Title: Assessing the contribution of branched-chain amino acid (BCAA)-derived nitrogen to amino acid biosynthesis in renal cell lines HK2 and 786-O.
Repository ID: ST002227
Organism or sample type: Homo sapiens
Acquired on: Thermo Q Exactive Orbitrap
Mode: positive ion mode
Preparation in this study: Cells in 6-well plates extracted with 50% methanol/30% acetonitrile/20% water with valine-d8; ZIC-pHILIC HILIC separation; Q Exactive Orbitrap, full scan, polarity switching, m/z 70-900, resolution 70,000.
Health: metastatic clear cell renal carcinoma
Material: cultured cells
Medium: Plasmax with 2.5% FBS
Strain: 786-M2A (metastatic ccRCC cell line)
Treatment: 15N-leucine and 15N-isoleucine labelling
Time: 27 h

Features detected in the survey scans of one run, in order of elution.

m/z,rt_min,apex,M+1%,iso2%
202.180,13.79,2.3e5,-,-
141.050,13.79,1.3e5,-,-
716.052,13.81,8.2e5,-,-
93.056,13.81,3.6e5,-,-
705.936,13.81,2.4e5,-,-
502.001,13.83,8.4e5,27,-
660.972,13.83,3.5e5,-,-
151.096,13.83,3.0e5,-,-
714.640,13.83,2.9e5,-,-
714.891,13.83,2.2e5,-,-
610.182,13.83,1.9e5,-,-
538.162,13.83,1.5e5,-,-
119.060,13.83,1.5e5,-,-
715.969,13.85,1.1e6,-,-
98.984,13.85,9.0e5,-,-
618.694,13.85,6.5e5,-,-
714.806,13.85,4.0e5,-,-
706.650,13.85,3.8e5,-,-
712.074,13.85,2.6e5,-,-
164.136,13.85,2.2e5,-,-
235.153,13.85,1.9e5,-,-
619.319,13.85,1.5e5,-,-
137.062,13.87,9.1e5,-,-
298.186,13.87,7.0e5,-,-
193.143,13.87,4.4e5,-,-
715.635,13.87,4.0e5,-,-
661.203,13.87,2.8e5,-,-
89.071,13.87,2.2e5,-,-
106.028,13.87,2.0e5,-,-
88.050,13.87,1.2e5,-,-
137.083,13.90,8.9e5,-,-
185.128,13.90,8.6e5,21,-
715.804,13.90,6.8e5,159,-
94.065,13.90,6.6e5,-,-
93.056,13.90,4.6e5,-,-
714.553,13.90,4.0e5,-,-
716.385,13.90,4.0e5,-,-
250.037,13.90,2.1e5,-,-
388.226,13.90,2.0e5,-,-
512.414,13.90,1.0e5,-,-
137.079,13.92,8.6e5,-,-
715.723,13.92,4.2e5,-,-
179.128,13.92,4.1e5,-,-
706.222,13.92,2.7e5,-,-
714.724,13.92,2.7e5,-,-
661.126,13.92,2.6e5,-,-
660.895,13.92,2.5e5,-,-
712.217,13.92,2.3e5,-,-
122.047,13.92,1.7e5,-,-
92.049,13.92,1.6e5,-,-
134.117,13.92,1.6e5,-,-
484.974,13.94,4.1e5,-,-
110.060,13.94,2.5e5,-,-
468.388,13.94,1.5e5,-,-
444.030,13.94,9.8e4,-,-
262.123,13.96,1.8e5,-,-
165.113,13.96,1.6e5,-,-
80.049,13.96,1.3e5,-,-
716.303,13.98,7.4e5,-,-
357.248,13.98,7.0e5,26,-
137.024,13.98,5.2e5,-,-
212.084,13.98,1.8e5,-,-
284.888,13.98,1.8e5,-,-
133.076,13.98,1.6e5,-,-
137.059,14.00,8.5e5,-,-
618.195,14.00,3.0e5,-,-
138.056,14.00,1.4e5,-,-
716.471,14.02,5.2e5,-,-
137.093,14.02,2.9e5,-,-
716.552,14.02,2.1e5,-,-
212.104,14.02,1.9e5,-,-
603.021,14.02,1.2e5,-,-
598.066,14.04,5.1e5,33,-
137.091,14.04,3.3e5,-,-
405.008,14.04,2.3e5,-,-
712.715,14.04,1.9e5,-,-
422.034,14.04,1.9e5,-,-
210.169,14.04,1.3e5,-,-
193.094,14.04,1.1e5,-,-
90.055,14.04,9.3e4,-,-
715.887,14.06,7.1e5,-,-
661.126,14.06,2.4e5,-,-
236.072,14.06,2.1e5,-,-
277.094,14.06,1.7e5,-,-
199.179,14.06,1.5e5,-,-
147.076,14.06,1.2e5,-,-
136.105,14.06,1.2e5,-,-
714.472,14.06,1.1e5,-,-
256.174,14.06,8.8e4,-,-
139.049,14.08,1.7e5,-,-
706.507,14.08,1.4e5,-,-
380.336,14.08,1.3e5,-,-
661.051,14.10,2.9e5,-,-
310.234,14.10,2.7e5,-,-
707.364,14.10,2.4e5,-,-
660.817,14.10,1.5e5,-,-
405.198,14.10,1.3e5,-,-
496.419,14.10,8.7e4,-,-
712.077,14.13,1.6e5,-,-
88.050,14.13,1.1e5,-,-
92.070,14.13,9.8e4,-,-
706.224,14.15,8.7e4,-,-
715.552,14.17,1.8e5,-,-
712.930,14.17,1.7e5,-,-
715.389,14.17,1.1e5,-,-
306.180,14.17,1.1e5,-,-
97.039,14.17,9.6e4,-,-
134.117,14.19,1.0e5,-,-
150.112,14.21,8.7e4,-,-
243.157,14.24,3.0e5,-,-
217.949,14.24,2.0e5,-,-
170.096,14.24,1.0e5,-,-
335.156,14.24,9.6e4,-,-
712.147,14.24,9.5e4,-,-
714.724,14.26,1.7e5,-,-
617.820,14.26,1.3e5,-,-
250.987,14.26,9.3e4,-,-
137.059,14.28,7.8e5,-,-
86.096,14.28,1.1e5,-,-
115.086,14.30,5.2e5,-,-
183.974,14.30,9.6e4,-,-
134.094,14.32,3.2e5,-,-
297.915,14.32,8.6e4,-,-
483.990,14.34,3.7e5,-,-
255.097,14.36,3.8e5,-,-
611.182,14.36,1.0e5,-,-
142.086,14.36,9.4e4,-,-
660.896,14.39,1.0e5,-,-
306.870,14.39,1.0e5,-,-
117.067,14.39,9.9e4,-,-
164.930,14.41,3.5e5,-,-
186.123,14.41,1.2e5,-,-
144.138,14.41,8.6e4,-,-
142.122,14.43,1.8e5,-,-
189.134,14.43,1.3e5,-,-
144.101,14.45,1.1e6,8,-
706.507,14.49,1.2e5,-,-
706.223,14.49,1.1e5,-,-
714.804,14.49,1.1e5,-,-
188.091,14.49,9.7e4,-,-
338.265,14.49,8.7e4,-,-
619.319,14.51,1.2e5,-,-
221.138,14.51,1.1e5,-,-
212.127,14.51,1.0e5,-,-
112.050,14.54,5.4e5,-,-
158.173,14.54,1.5e5,-,-
175.143,14.56,2.3e5,-,-
166.143,14.56,1.3e5,-,-
180.101,14.56,9.5e4,-,-
233.149,14.56,9.4e4,-,-
706.080,14.58,1.2e5,-,-
618.196,14.60,1.5e5,-,-
134.081,14.60,1.0e5,-,-
98.984,14.65,8.5e5,-,-
714.555,14.65,1.3e5,-,-
252.158,14.65,1.0e5,-,-
304.065,14.67,2.6e5,-,-
196.080,14.67,2.1e5,-,-
212.105,14.67,1.8e5,-,-
239.931,14.67,1.6e5,-,-
198.185,14.67,1.3e5,-,-
275.103,14.67,1.0e5,-,-
143.081,14.67,9.7e4,-,-
300.193,14.67,8.5e4,-,-
344.057,14.69,6.2e5,-,-
323.072,14.69,5.0e5,16,-
216.066,14.69,4.5e5,-,-
212.084,14.69,1.9e5,-,-
158.165,14.69,1.7e5,-,-
555.144,14.69,1.4e5,-,-
212.064,14.69,1.1e5,-,-
125.090,14.69,9.2e4,-,-
250.050,14.71,4.2e5,-,-
139.050,14.71,1.6e5,-,-
711.933,14.71,8.5e4,-,-
617.946,14.73,1.7e5,-,-
132.076,14.77,3.2e5,-,-
258.109,14.77,1.5e5,-,-
162.112,14.77,1.1e5,-,-
236.149,14.77,1.0e5,-,-
98.984,14.80,8.4e5,-,-
245.149,14.80,9.1e4,-,-
216.631,14.82,2.4e5,-,-
139.050,14.84,1.7e5,-,-
275.207,14.84,1.2e5,-,-
619.319,14.84,1.2e5,-,-
212.086,14.86,1.5e5,-,-
237.169,14.90,1.0e5,-,-
222.169,14.92,2.6e5,-,-
151.032,14.92,1.6e5,-,-
707.506,14.92,1.3e5,-,-
148.096,14.92,1.3e5,-,-
392.286,14.92,1.2e5,-,-
618.320,14.92,9.3e4,-,-
186.112,14.92,9.0e4,-,-
188.175,14.95,3.3e5,-,-
188.128,14.95,1.1e5,-,-
158.096,14.97,1.2e5,-,-
114.055,14.97,1.0e5,-,-
328.984,14.97,9.0e4,-,-
